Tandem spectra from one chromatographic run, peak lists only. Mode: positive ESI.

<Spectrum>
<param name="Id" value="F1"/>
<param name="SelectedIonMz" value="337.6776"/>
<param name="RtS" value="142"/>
<MZ>244.125 143.118 171.090 307.155 313.101 147.074 331.210 144.122 270.175 332.208 227.096 233.125 286.102 229.172</MZ>
<intensity>100 22 18 16 16 13 13 12 12 12 10 10 9 9</intensity>
</Spectrum>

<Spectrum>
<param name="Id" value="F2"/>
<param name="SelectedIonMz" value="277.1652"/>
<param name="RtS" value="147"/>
<MZ>197.122 195.146 132.101 233.133 244.119 117.998 171.110 163.047 249.157</MZ>
<intensity>100 54 53 50 49 32 26 23 21</intensity>
</Spectrum>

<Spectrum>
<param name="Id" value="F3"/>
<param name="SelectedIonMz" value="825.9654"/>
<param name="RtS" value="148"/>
<MZ>825.972 254.925 339.931 246.999 264.933 266.885 302.164 235.119 247.932 420.828 632.039 333.906 269.949 672.867</MZ>
<intensity>100 16 14 13 11 11 11 11 11 11 11 11 10 10</intensity>
</Spectrum>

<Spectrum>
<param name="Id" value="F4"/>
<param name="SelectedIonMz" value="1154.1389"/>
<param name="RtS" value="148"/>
<MZ>943.986 945.003 462.099 252.146 851.068 836.035 842.904 584.901 399.121 476.003 1096.988 923.021 946.049 602.840</MZ>
<intensity>100 16 12 10 9 8 8 7 7 6 6 6 6 6</intensity>
</Spectrum>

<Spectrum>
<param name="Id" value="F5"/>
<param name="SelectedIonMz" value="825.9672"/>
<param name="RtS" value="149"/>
<MZ>825.969 321.920 245.901 263.901 532.339 299.919 583.924 256.137 335.902 540.179 470.887 677.877 459.990 678.012</MZ>
<intensity>100 11 10 10 10 9 9 9 8 8 8 7 7 7</intensity>
</Spectrum>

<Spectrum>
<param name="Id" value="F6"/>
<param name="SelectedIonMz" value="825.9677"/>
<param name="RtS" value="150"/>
<MZ>825.977 266.875 358.886 268.886 337.892 339.901 582.936 584.838 263.914 324.777 355.905 279.224 247.892 806.201</MZ>
<intensity>100 17 16 13 12 11 11 10 10 10 9 9 9 8</intensity>
</Spectrum>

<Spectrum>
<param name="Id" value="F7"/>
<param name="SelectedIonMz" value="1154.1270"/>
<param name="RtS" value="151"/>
<MZ>943.996 944.995 233.121 958.288 818.850 922.023 935.156 943.763 718.116 945.969 504.858 592.298 757.786 1102.372</MZ>
<intensity>100 20 11 5 4 4 3 3 3 3 3 3 2 2</intensity>
</Spectrum>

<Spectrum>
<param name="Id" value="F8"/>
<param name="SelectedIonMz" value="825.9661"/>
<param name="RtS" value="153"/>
<MZ>825.964 245.892 579.936 513.911 525.235 247.015 451.925 693.950 577.972 337.879 467.904 581.929 643.945 469.924</MZ>
<intensity>100 22 20 18 17 15 15 15 14 14 14 14 13 13</intensity>
</Spectrum>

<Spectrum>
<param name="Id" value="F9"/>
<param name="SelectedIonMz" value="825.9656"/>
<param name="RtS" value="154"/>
<MZ>825.971 693.956 245.898 229.922 581.945 613.238 238.044 358.889 263.895 497.951 282.891 309.987 711.949 252.926</MZ>
<intensity>100 23 18 15 14 10 9 9 9 9 9 9 8 8</intensity>
</Spectrum>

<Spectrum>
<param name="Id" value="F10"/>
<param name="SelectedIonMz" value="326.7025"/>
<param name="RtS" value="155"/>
<MZ>244.128 185.168 213.161 186.167 169.128 246.109 310.211 278.926 246.133 98.102 129.107 228.097 310.176 120.987</MZ>
<intensity>100 49 28 20 17 15 15 12 11 10 10 9 9 9</intensity>
</Spectrum>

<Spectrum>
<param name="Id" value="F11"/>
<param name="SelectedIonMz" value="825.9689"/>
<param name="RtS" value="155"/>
<MZ>825.961 469.921 250.874 465.702 285.109 694.943 507.689 297.927 583.938 603.023 693.951 362.014 335.899 404.972</MZ>
<intensity>100 20 15 14 13 12 12 11 11 11 11 10 9 9</intensity>
</Spectrum>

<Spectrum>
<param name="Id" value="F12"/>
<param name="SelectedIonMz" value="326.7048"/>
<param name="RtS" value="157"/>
<MZ>244.127 185.160 213.157 169.135 147.075 197.131 120.069 197.108 214.162 212.108 98.063 280.938 86.095 173.083</MZ>
<intensity>100 77 53 31 22 21 20 19 19 18 17 16 16 16</intensity>
</Spectrum>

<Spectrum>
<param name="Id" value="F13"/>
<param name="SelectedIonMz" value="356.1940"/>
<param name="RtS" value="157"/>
<MZ>356.196 271.145 158.088 98.060 244.135 239.104 176.995</MZ>
<intensity>100 15 11 9 9 8 7</intensity>
</Spectrum>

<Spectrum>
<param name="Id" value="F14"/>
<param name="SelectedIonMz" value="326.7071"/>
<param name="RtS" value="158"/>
<MZ>244.124 185.163 213.155 310.212 214.166 98.097 286.287 324.228 223.028 213.122 312.215 227.091 244.879 244.768</MZ>
<intensity>100 35 26 21 16 16 16 13 12 8 8 5 5 3</intensity>
</Spectrum>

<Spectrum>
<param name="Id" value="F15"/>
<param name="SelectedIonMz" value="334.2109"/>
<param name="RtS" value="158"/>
<MZ>331.117 130.047 147.080 209.133 317.039 313.091 173.121 183.144 249.169 179.939 248.129 250.166 249.146 279.150</MZ>
<intensity>100 54 32 27 27 27 26 23 22 22 22 19 18 18</intensity>
</Spectrum>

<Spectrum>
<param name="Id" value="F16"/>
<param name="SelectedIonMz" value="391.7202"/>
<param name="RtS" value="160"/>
<MZ>200.140 248.126 308.198 147.076 130.052 309.190 249.126 249.157 325.182 390.151 197.981 280.147 148.065 367.103</MZ>
<intensity>100 45 42 36 35 31 27 24 23 22 21 20 20 20</intensity>
</Spectrum>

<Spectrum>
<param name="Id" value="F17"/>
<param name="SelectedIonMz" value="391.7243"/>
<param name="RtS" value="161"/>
<MZ>200.136 147.077 130.049 308.190 248.123 101.070 365.192 228.129 213.077 180.057 308.158 215.137 279.156 211.141</MZ>
<intensity>100 39 35 23 21 18 14 14 14 13 13 12 11 11</intensity>
</Spectrum>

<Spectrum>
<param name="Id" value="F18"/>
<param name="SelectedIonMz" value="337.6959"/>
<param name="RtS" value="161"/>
<MZ>185.166 213.159 244.120 244.171 147.102 118.074 129.064 244.091 120.078 320.202 334.161 223.156 277.217 194.131</MZ>
<intensity>100 52 46 46 35 34 29 28 26 26 26 24 24 22</intensity>
</Spectrum>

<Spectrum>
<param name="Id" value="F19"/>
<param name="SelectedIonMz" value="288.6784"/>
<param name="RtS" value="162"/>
<MZ>251.148 116.071 166.972 110.071 184.154 130.050 83.060 233.160 223.154 252.160 138.066 229.153 252.144 255.171</MZ>
<intensity>100 77 32 31 30 28 25 25 22 19 18 16 15 5</intensity>
</Spectrum>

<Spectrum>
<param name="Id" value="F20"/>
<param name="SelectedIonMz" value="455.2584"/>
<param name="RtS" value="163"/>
<MZ>455.263 414.270 302.060 361.234 239.094 143.070 398.980 245.127 277.108 396.225 233.113 438.198 295.189 415.018</MZ>
<intensity>100 17 16 16 15 14 14 12 11 8 8 8 7 7</intensity>
</Spectrum>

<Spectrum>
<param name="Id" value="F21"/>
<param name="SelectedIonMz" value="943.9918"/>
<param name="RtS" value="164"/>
<MZ>943.991 895.712 751.428 593.246 650.029 492.823 655.263 324.928 652.399 453.155 699.279 781.323 467.105 604.313</MZ>
<intensity>100 16 16 13 13 13 11 11 11 9 9 9 9 9</intensity>
</Spectrum>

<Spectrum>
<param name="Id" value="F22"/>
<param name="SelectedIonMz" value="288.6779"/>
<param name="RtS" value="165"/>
<MZ>116.068 251.150 86.094 223.157 111.074 178.140 110.055 266.092 246.128 195.078 272.155 179.127 228.168</MZ>
<intensity>100 47 28 28 27 23 21 20 20 19 19 16 16</intensity>
</Spectrum>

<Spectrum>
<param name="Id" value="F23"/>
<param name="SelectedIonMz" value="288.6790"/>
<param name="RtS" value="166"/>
<MZ>116.069 110.070 251.148 223.151 178.140 111.074 229.135 117.072 130.124 252.148 86.094 183.143 184.096 286.271</MZ>
<intensity>100 59 47 32 13 12 10 9 8 8 7 6 6 5</intensity>
</Spectrum>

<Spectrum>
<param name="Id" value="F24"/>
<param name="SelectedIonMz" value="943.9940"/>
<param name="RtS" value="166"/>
<MZ>943.988 482.757 328.036 867.448 480.211 480.476 869.294 838.246 799.387 481.259 257.083 419.200 787.242 256.966</MZ>
<intensity>100 16 14 13 13 11 11 10 10 9 8 8 8 7</intensity>
</Spectrum>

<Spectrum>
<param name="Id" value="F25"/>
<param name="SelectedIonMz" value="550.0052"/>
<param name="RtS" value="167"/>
<MZ>318.146 229.146 459.227 307.244 133.928 183.134 176.032 346.160 536.999 320.152 377.214 212.103 346.124 461.208</MZ>
<intensity>100 72 60 55 47 45 39 38 38 37 37 35 35 35</intensity>
</Spectrum>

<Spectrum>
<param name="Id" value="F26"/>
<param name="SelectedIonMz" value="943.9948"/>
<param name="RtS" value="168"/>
<MZ>319.936 376.434 223.997 185.098 463.172 448.080 247.931 468.287 630.297 714.379 942.494 303.086 338.978 941.479</MZ>
<intensity>100 96 92 84 73 70 66 62 61 55 54 51 51 50</intensity>
</Spectrum>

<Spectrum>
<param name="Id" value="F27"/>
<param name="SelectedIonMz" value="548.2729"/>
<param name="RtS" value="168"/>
<MZ>346.147 459.220 347.145 318.147 460.245 300.138 461.212 434.947 233.053 346.056 326.111 254.152 538.515 489.908</MZ>
<intensity>100 59 54 40 29 24 24 22 20 20 19 19 19 18</intensity>
</Spectrum>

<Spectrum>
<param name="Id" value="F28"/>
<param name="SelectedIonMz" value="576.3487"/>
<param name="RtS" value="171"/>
<MZ>576.356 251.146 211.141 183.152 223.154 326.204 116.068 224.159 173.076 178.132 252.147 157.129 327.211 461.263</MZ>
<intensity>100 25 17 16 14 13 9 9 9 9 8 7 7 6</intensity>
</Spectrum>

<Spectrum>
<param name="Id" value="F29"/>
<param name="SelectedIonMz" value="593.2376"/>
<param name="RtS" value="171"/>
<MZ>593.244 173.092 351.175 590.340 183.062 187.999 354.679 147.075 418.171 438.107 496.224 300.141 566.335 349.225</MZ>
<intensity>100 17 16 15 14 14 12 11 10 9 8 8 8 7</intensity>
</Spectrum>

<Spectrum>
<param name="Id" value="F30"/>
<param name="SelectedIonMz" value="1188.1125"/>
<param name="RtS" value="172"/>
<MZ>267.109 943.992 268.117 945.023 994.739 533.569 919.871 237.835 265.089 269.119 608.410 283.077 944.153 517.012</MZ>
<intensity>100 74 14 10 10 9 9 8 7 7 7 6 6 5</intensity>
</Spectrum>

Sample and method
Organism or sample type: Staphylococcus aureus
Instrument: maXis
Material: bacterial isolate extract
Extract: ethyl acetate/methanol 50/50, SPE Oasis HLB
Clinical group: atopic dermatitis
Title: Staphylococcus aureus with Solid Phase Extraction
